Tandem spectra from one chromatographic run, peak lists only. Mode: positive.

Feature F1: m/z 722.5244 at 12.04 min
Mass|rel. int.
117.0889|0.23
131.0884|0.20
173.0952|0.21
177.0466|0.30
237.0829|0.18
261.1325|0.19
327.0762|0.20
383.0186|0.19
387.1456|0.18
453.2184|0.47
455.2205|0.36
503.3244|0.22
549.2719|0.17
579.3491|0.65
580.3546|0.55
581.3514|0.23
625.5075|0.22
653.5403|0.20
678.9799|0.29
705.4879|1.00
706.4943|0.86
720.7827|0.20

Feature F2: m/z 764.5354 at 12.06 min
Mass|rel. int.
158.1207|0.09
164.0135|0.20
222.9100|0.08
327.0481|0.12
328.0869|0.10
329.9276|0.08
453.2115|0.32
579.3497|0.32
580.3347|0.11
580.3737|0.20
599.0306|0.12
621.4953|0.26
693.6440|0.10
697.1423|0.08
705.4869|0.46
706.4834|0.16
714.3842|0.08
719.5473|0.08
721.0799|0.09
727.4871|1.00
728.5107|0.11
763.0090|0.10

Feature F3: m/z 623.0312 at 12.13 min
Mass|rel. int.
269.9311|0.09
287.2222|0.07
289.9481|0.12
292.9239|0.08
331.9475|0.07
351.9532|0.13
352.9446|0.07
395.9576|0.07
396.0784|0.10
413.9800|0.15
415.9663|0.16
455.9843|0.09
457.9784|0.09
476.0070|0.12
478.0014|0.28
478.9588|0.08
478.9888|0.08
493.9895|0.08
540.0028|1.00
541.0025|0.22
558.0215|0.33
623.0311|0.91

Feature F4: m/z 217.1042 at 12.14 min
Mass|rel. int.
98.9636|0.07
109.0826|0.14
110.9071|0.16
135.9258|0.12
175.1081|0.10
178.1227|0.04
217.1012|1.00

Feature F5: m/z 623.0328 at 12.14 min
Mass|rel. int.
168.9678|0.10
289.9438|0.17
290.9280|0.11
292.9493|0.09
331.9595|0.24
351.9654|0.09
393.9487|0.10
393.9768|0.20
395.9698|0.09
411.9927|0.13
413.9723|0.25
415.9765|0.17
455.9821|0.13
457.9933|0.10
475.9914|0.23
477.9923|0.33
539.9377|0.14
540.0095|0.88
541.0037|0.11
558.0123|0.53
559.0218|0.13
623.0356|1.00

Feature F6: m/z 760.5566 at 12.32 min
Mass|rel. int.
95.0881|0.04
125.0014|0.04
133.9298|0.04
155.0135|0.06
163.1534|0.04
164.0051|0.06
173.0184|0.04
184.0737|1.00
185.0793|0.08
218.9688|0.06
240.8346|0.04
263.2303|0.04
264.8442|0.05
347.0482|0.06
351.2963|0.05
402.7297|0.04
502.3119|0.05
575.4977|0.20
576.5067|0.13
596.9536|0.04
599.4953|0.05
621.5031|0.08

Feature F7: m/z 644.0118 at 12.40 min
Mass|rel. int.
121.0700|0.66
165.1356|0.68
221.8780|0.72
242.9413|0.80
250.0115|0.74
251.8562|0.62
254.9055|1.00
284.8360|0.73
291.9258|0.63
298.9799|0.65
335.1979|0.84
349.8193|0.66
357.6819|0.75
367.7930|0.77
383.4231|0.88
392.8148|0.66
448.9984|0.78
463.0995|0.72
484.3249|0.83
540.8240|0.79
559.7031|0.74
602.0257|0.63

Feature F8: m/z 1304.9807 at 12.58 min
Mass|rel. int.
171.8587|0.07
230.8918|0.13
248.9046|0.08
297.8732|0.06
318.7783|0.06
348.8254|0.07
602.0389|0.06
683.9642|0.11
685.9567|0.10
701.9633|1.00
702.1309|0.09
702.9777|0.21
703.9579|0.51
704.9432|0.09
711.9615|0.26
712.9664|0.07
713.9531|0.17
714.9445|0.07
721.9648|0.07
727.9774|0.06
870.3746|0.08
1304.9697|0.38

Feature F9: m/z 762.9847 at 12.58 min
Mass|rel. int.
126.9982|0.08
350.2500|0.09
371.8748|0.08
457.9978|0.11
520.0288|0.08
531.7223|0.09
540.0023|0.21
593.0746|0.08
602.0148|0.39
603.0193|0.14
633.6402|0.11
675.9746|0.24
677.9538|0.92
678.9653|0.21
679.9611|0.09
695.9748|0.33
696.9637|0.14
705.9771|0.10
720.0029|0.09
721.9456|1.00
722.9440|0.16
739.9553|0.27

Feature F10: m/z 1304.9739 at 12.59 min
Mass|rel. int.
233.8937|0.03
235.9022|0.03
246.8628|0.04
249.9190|0.03
261.8893|0.03
363.7805|0.03
683.9445|0.10
685.9545|0.05
696.9852|0.03
701.9627|1.00
702.9687|0.08
703.9624|0.32
704.9797|0.05
705.9890|0.05
711.9539|0.39
712.9844|0.04
713.9430|0.14
721.9522|0.05
758.2746|0.03
867.9277|0.04
1116.7399|0.04
1304.9717|0.26

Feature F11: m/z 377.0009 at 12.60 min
Mass|rel. int.
115.9603|1.00
133.9693|0.15
134.9626|0.17
151.9674|0.14
204.9698|0.16
214.9150|0.17
230.8966|0.24
236.8811|0.15
256.9525|0.17
258.8352|0.17
262.8598|0.14
265.9338|0.20
268.9277|0.16
277.8309|0.14
278.8267|0.15
288.8163|0.17
307.8922|0.14
314.8439|0.15
316.7989|0.17
325.8170|0.14
328.9699|0.19
351.9716|0.14

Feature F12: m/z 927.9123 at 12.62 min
Mass|rel. int.
180.9969|0.21
219.9281|0.16
230.8886|0.13
244.8845|0.18
246.8637|1.00
254.8717|0.14
259.8934|0.43
260.8852|0.36
261.8869|0.14
277.9213|0.25
278.9064|0.33
296.9279|0.14
323.9137|0.13
394.8047|0.18
461.9037|0.13
465.1099|0.17
478.7361|0.13
544.7670|0.15
602.0040|0.17
677.9684|0.27
705.9792|0.33
721.9545|0.33

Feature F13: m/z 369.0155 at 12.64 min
Mass|rel. int.
100.9691|0.54
115.9647|1.00
133.9597|0.53
206.8937|0.58
237.9114|0.56
246.8577|0.66
248.8994|0.53
250.9409|0.68
253.9038|0.54
269.9578|0.66
270.9757|0.89
277.8631|0.96
290.8378|0.61
290.9730|0.64
291.8575|0.83
296.8626|0.56
297.9864|0.78
311.8030|0.71
317.9761|0.74
319.7298|0.64
323.8579|0.80
366.3715|0.70

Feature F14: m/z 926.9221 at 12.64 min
Mass|rel. int.
147.9763|0.17
156.9005|0.13
190.8641|0.14
211.8731|0.15
244.8797|0.16
246.8608|1.00
248.8998|0.23
250.9384|0.13
264.8783|0.25
278.8955|0.34
282.8828|0.39
283.8873|0.14
367.1440|0.15
500.8179|0.17
621.9979|0.13
622.0415|0.27
655.3181|0.21
721.8883|0.15
721.9318|0.14
740.0841|0.17
900.9194|0.15
922.9849|0.13

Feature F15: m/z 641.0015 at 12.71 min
Mass|rel. int.
230.8661|0.21
311.9428|0.15
329.9909|0.31
367.7280|0.15
435.7570|0.14
438.7686|0.21
443.7787|0.15
459.1479|0.19
461.7936|0.14
469.3187|0.22
472.2075|0.19
516.7220|0.18
531.3049|0.30
552.8042|0.20
553.4174|0.26
582.0084|0.37
602.0042|1.00
602.0724|0.23
604.0090|0.14
605.0283|0.18
617.6132|0.18
641.0034|0.32

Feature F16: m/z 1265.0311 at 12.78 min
Mass|rel. int.
209.9692|0.07
235.9402|0.05
323.9080|0.07
359.0247|0.04
620.6580|0.07
621.9993|0.08
622.0396|0.20
644.0086|1.00
645.0201|0.15
645.0646|0.05
645.2693|0.07
646.0074|0.04
646.5944|0.06
687.6943|0.05
705.9685|0.08
707.9994|0.04
711.9158|0.07
722.9661|0.04
753.7151|0.04
866.7291|0.07
899.5795|0.04
995.2863|0.06

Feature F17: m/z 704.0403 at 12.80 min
Mass|rel. int.
144.9642|0.10
191.0141|0.13
269.0232|0.10
274.8043|0.12
309.9468|0.08
340.8678|0.10
451.7234|0.10
466.7840|0.12
518.6901|0.09
539.9960|0.10
551.6793|0.13
558.7921|0.12
598.6794|0.07
621.9846|0.08
622.0251|0.15
643.9262|0.10
644.0109|1.00
645.0007|0.10
645.8777|0.10
660.9331|0.09
670.5762|0.08
701.4017|0.07

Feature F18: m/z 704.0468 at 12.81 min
Mass|rel. int.
314.9368|0.16
382.7588|0.13
402.7633|0.11
407.8541|0.13
428.8336|0.12
434.7268|0.17
448.7505|0.12
470.1436|0.10
478.0162|0.16
486.7805|0.15
530.9036|0.12
538.8253|0.11
541.7319|0.12
578.0236|0.11
587.7393|0.11
601.9877|0.19
602.0345|0.16
603.0247|0.11
641.7407|0.13
644.0069|1.00
645.0046|0.16
685.9922|0.12

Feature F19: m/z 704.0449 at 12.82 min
Mass|rel. int.
186.9669|0.11
236.9302|0.17
282.9016|0.09
331.9634|0.09
386.8724|0.11
452.7773|0.09
456.0034|0.09
519.9916|0.14
521.0073|0.11
540.0192|0.16
546.6417|0.11
556.6982|0.09
561.9843|0.11
602.0226|0.36
622.0444|0.24
644.0031|1.00
645.0082|0.17
647.0114|0.09
660.9250|0.09
675.9642|0.09
680.0092|0.12
696.2307|0.08

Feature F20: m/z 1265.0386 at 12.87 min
Mass|rel. int.
157.0620|0.08
186.8984|0.09
262.9379|0.08
348.9021|0.06
466.8874|0.06
523.8444|0.05
597.0938|0.08
602.7041|0.10
612.6807|0.07
621.9841|0.08
622.0277|0.13
644.0143|1.00
645.0268|0.16
655.6902|0.14
679.6035|0.07
705.9394|0.09
705.9818|0.08
721.9387|0.13
739.9921|0.05
794.8989|0.06
867.5839|0.09
921.1351|0.07

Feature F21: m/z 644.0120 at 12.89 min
Mass|rel. int.
214.9125|0.09
216.9240|0.09
266.9090|0.09
299.9633|0.09
311.0194|0.12
333.9552|0.09
341.2319|0.08
383.7449|0.08
415.0171|0.14
509.9061|0.08
518.0148|0.14
519.9543|0.08
528.6583|0.07
540.0154|0.14
562.0215|0.09
582.0028|0.08
598.9847|0.09
601.9648|0.12
602.0309|0.31
603.0391|0.21
620.0830|0.08
644.0129|1.00

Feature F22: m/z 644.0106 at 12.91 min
Mass|rel. int.
164.9942|0.24
229.9149|0.29
308.9877|0.32
347.8204|0.21
364.8201|0.21
410.7910|0.37
412.9130|0.29
433.0512|0.26
453.9650|0.28
458.0004|0.24
460.7763|0.30
503.8155|0.35
517.9998|0.28
522.0084|0.37
539.9657|0.30
540.0002|0.29
602.0220|1.00
604.0082|0.22
605.0078|0.31
622.0255|0.40
639.9648|0.32
642.0244|0.46

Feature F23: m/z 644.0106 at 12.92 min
Mass|rel. int.
207.9474|0.08
214.9116|0.09
250.0817|0.10
301.7784|0.08
333.9050|0.10
394.0198|0.12
412.9951|0.10
439.9659|0.09
453.9854|0.10
456.0239|0.11
497.0892|0.07
517.1420|0.12
542.0112|0.12
551.9545|0.12
597.9775|0.11
599.9460|0.09
601.9548|0.07
602.0112|0.51
603.0191|0.16
604.0543|0.09
622.0345|0.18
644.0134|1.00

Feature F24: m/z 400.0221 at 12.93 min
Mass|rel. int.
113.9626|0.11
115.9602|1.00
116.9625|0.13
133.9714|0.40
223.9657|0.09
256.9579|0.08
277.9655|0.33
286.9760|0.15
298.9732|0.16
307.9824|0.19
308.9739|0.13
311.9541|0.11
317.9858|0.20
318.9799|0.23
328.9740|0.11
330.9831|0.09
347.9960|0.17
348.9932|0.13
372.9355|0.09
393.9820|0.11
395.9781|0.15
397.9680|0.12

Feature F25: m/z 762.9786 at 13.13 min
Mass|rel. int.
140.0643|0.08
189.9634|0.07
373.9621|0.08
477.9853|0.20
478.9806|0.08
517.9945|0.07
529.9180|0.09
540.0165|0.11
583.0446|0.08
602.0034|0.15
653.9380|0.11
675.9743|0.11
677.7501|0.08
677.9600|1.00
678.9604|0.17
695.9771|0.46
696.9714|0.08
705.9609|0.10
719.9550|0.13
721.9512|0.38
722.9548|0.15
739.9393|0.19

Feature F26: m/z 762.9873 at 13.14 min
Mass|rel. int.
266.9110|0.12
271.9270|0.12
336.9507|0.14
427.9179|0.14
457.9979|0.13
477.9872|0.15
501.9743|0.13
540.0101|0.15
601.9824|0.16
602.0226|0.40
603.0386|0.13
660.9823|0.12
677.8973|0.15
677.9650|0.72
678.9760|0.29
695.9797|0.60
701.9340|0.15
705.9974|0.18
721.8920|0.18
721.9493|1.00
722.9658|0.38
739.9603|0.27

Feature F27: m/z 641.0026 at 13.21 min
Mass|rel. int.
356.2116|0.27
421.8047|0.18
474.9662|0.47
491.6993|0.48
512.7716|0.30
537.1639|0.49
538.0059|0.22
576.1521|0.28
583.0200|0.28
601.9708|0.32
602.0285|1.00
603.0264|0.87

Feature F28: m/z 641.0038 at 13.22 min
Mass|rel. int.
290.9958|0.12
316.1730|0.08
329.0532|0.04
371.9719|0.12
404.7527|0.07
434.7919|0.08
455.9807|0.09
517.9893|0.07
536.8716|0.08
540.0110|0.07
582.0233|0.07
601.9247|0.08
602.0185|1.00
603.0050|0.25
603.0712|0.14
604.0883|0.06
617.9719|0.04
619.9871|0.09
621.9061|0.09
621.9905|0.04
633.4312|0.04
640.9999|0.18

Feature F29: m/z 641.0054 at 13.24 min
Mass|rel. int.
204.9883|0.10
349.0049|0.10
437.9921|0.05
447.7368|0.06
475.1614|0.08
489.7407|0.05
495.1823|0.11
540.0170|0.05
545.7424|0.07
582.0262|0.07
582.0601|0.09
583.0369|0.08
602.0289|1.00
602.1015|0.05
602.6483|0.06
603.0280|0.22
606.4339|0.04
641.0073|0.16

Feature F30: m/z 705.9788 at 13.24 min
Mass|rel. int.
292.9171|0.11
326.9601|0.14
416.9798|0.05
466.6891|0.08
521.8685|0.11
537.6840|0.06
563.0035|0.05
575.9707|0.09
582.0138|0.17
596.6826|0.08
602.0352|0.18
622.0099|0.11
637.9880|0.10
644.0046|1.00
645.0023|0.07
657.8845|0.13
659.0168|0.06
667.1321|0.07
670.8830|0.05
671.6679|0.04
685.9525|0.07
705.9813|0.44

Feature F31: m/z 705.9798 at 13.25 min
Mass|rel. int.
188.9588|0.10
310.8344|0.14
403.9279|0.13
531.6623|0.18
537.9617|0.13
582.0119|0.12
583.0194|0.22
599.9573|0.16
602.0169|0.68
603.0259|0.12
622.0474|0.20
623.0490|0.15
639.7244|0.10
644.0033|1.00
645.0345|0.19
646.0015|0.14
648.9580|0.19
657.9815|0.09
665.9523|0.15
668.6597|0.14
685.9827|0.10
705.9823|0.52

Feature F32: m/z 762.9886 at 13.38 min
Mass|rel. int.
140.0603|0.18
154.9951|0.16
230.9175|0.17
234.8557|0.17
498.0281|0.21
526.6411|0.19
540.0186|0.37
602.0239|0.69
622.0067|0.32
637.9428|0.21
657.9331|0.17
675.9308|0.46
675.9825|0.23
677.9288|0.40
677.9685|0.74
678.9927|0.16
695.9700|0.35
705.9727|0.22
721.9504|1.00
722.9415|0.21
722.9724|0.19
739.9318|0.37

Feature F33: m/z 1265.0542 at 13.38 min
Mass|rel. int.
423.8037|0.10
528.7488|0.11
586.6919|0.08
603.9573|0.06
622.0330|0.21
643.9249|0.05
644.0137|1.00
644.9609|0.07
645.0112|0.08
645.0404|0.12
647.0617|0.06
672.6348|0.12
701.1926|0.04
739.3589|0.10
1009.5621|0.09
1080.2793|0.06
1089.4344|0.08
1095.6406|0.08
1124.5308|0.09
1127.4612|0.06
1151.5020|0.07
1157.8798|0.06

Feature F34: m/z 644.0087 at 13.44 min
Mass|rel. int.
188.0099|0.07
210.9198|0.09
267.9276|0.08
290.0294|0.11
300.1177|0.10
352.0186|0.14
396.7963|0.08
436.0127|0.07
454.0017|0.11
456.0067|0.11
517.9623|0.08
518.0107|0.07
519.0058|0.07
540.0114|0.11
582.0189|0.22
599.7623|0.07
601.9214|0.08
602.0280|0.38
603.0286|0.08
623.0553|0.10
639.9846|0.07
644.0136|1.00

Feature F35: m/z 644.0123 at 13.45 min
Mass|rel. int.
189.1534|0.17
267.9399|0.20
289.9949|0.26
334.8680|0.28
435.9895|0.18
471.1673|0.14
508.1496|0.18
538.0296|0.16
542.0057|0.36
556.1473|0.31
582.0362|0.17
583.0019|0.30
584.5223|0.26
602.0194|1.00
602.9879|0.24
603.0530|0.21
619.9019|0.18
622.0140|0.17
639.9469|0.29
640.0001|0.17
641.0197|0.23
641.2960|0.15

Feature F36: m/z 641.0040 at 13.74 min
Mass|rel. int.
406.8107|0.10
434.0569|0.05
500.7473|0.04
517.9993|0.06
520.0194|0.09
520.9868|0.06
526.7164|0.05
540.0107|0.03
546.8848|0.04
560.7014|0.06
563.0025|0.12
573.9214|0.06
582.0229|0.05
602.0248|1.00
602.1649|0.05
603.0203|0.34
608.4939|0.06
641.0134|0.13

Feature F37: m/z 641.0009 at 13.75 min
Mass|rel. int.
133.0470|0.08
329.9964|0.08
517.9915|0.19
519.0034|0.28
523.7254|0.14
540.0178|0.07
574.9621|0.13
582.0047|0.24
602.0101|1.00
602.1144|0.12
602.2486|0.14
619.9684|0.25
631.0164|0.13
640.9931|0.46

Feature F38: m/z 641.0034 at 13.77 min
Mass|rel. int.
167.9309|0.06
230.8972|0.05
272.0015|0.11
289.9575|0.06
308.9982|0.11
353.8154|0.07
377.3875|0.06
413.9744|0.05
422.8344|0.08
428.8208|0.08
453.9678|0.08
487.7585|0.06
500.7328|0.06
538.0012|0.09
582.0156|0.11
601.0537|0.06
601.9841|0.25
602.0378|1.00
602.1671|0.05
603.0475|0.12
619.9645|0.06
637.9775|0.05

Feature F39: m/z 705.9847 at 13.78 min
Mass|rel. int.
363.8004|0.07
437.8778|0.09
440.8280|0.07
455.9839|0.07
518.0205|0.10
532.7667|0.09
538.0281|0.10
561.9667|0.15
562.8881|0.07
563.7389|0.09
591.6730|0.11
601.9481|0.12
602.0432|0.75
622.0189|0.08
644.0140|1.00
645.0138|0.25
645.9790|0.09
646.0190|0.09
658.9524|0.11
685.9737|0.09
686.9783|0.09
705.9930|0.47

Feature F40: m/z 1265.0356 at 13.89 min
Mass|rel. int.
140.9713|0.06
328.9001|0.07
559.7627|0.06
580.7036|0.06
609.8993|0.03
614.6353|0.03
644.0074|1.00
644.9943|0.21
646.0103|0.06
648.6537|0.03
661.9998|0.06
707.9901|0.04
852.0571|0.11
881.6709|0.04
1024.2758|0.05
1070.5332|0.04
1112.9260|0.05
1164.7778|0.05
1181.3401|0.04

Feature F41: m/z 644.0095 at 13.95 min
Mass|rel. int.
229.9525|0.07
245.9275|0.05
281.0413|0.05
331.9500|0.06
334.9536|0.06
393.9609|0.08
435.9665|0.06
459.1176|0.06
473.9919|0.09
518.0143|0.07
519.9743|0.07
531.7496|0.08
540.0051|0.13
582.0189|0.07
601.3130|0.05
601.9367|0.05
602.0189|0.58
604.0181|0.05
619.9471|0.05
639.9417|0.05
640.9658|0.07
644.0089|1.00

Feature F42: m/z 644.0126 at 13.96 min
Mass|rel. int.
125.9914|0.07
189.8984|0.07
191.9584|0.07
332.9516|0.06
370.9655|0.07
422.9648|0.06
433.9214|0.06
455.9938|0.07
456.9753|0.10
457.9874|0.09
482.8764|0.09
499.9840|0.06
518.0043|0.18
522.0071|0.07
539.0209|0.10
582.0163|0.12
602.0232|0.54
604.0157|0.08
639.9542|0.17
640.1333|0.07
641.0148|0.10
644.0082|1.00

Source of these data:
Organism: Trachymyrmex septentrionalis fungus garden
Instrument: maXis
Latitude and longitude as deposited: 33.08 N, 81.77 W
Extract: dichloromethane-methanol 2:1
Method: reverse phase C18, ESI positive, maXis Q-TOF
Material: fungus garden
Dataset: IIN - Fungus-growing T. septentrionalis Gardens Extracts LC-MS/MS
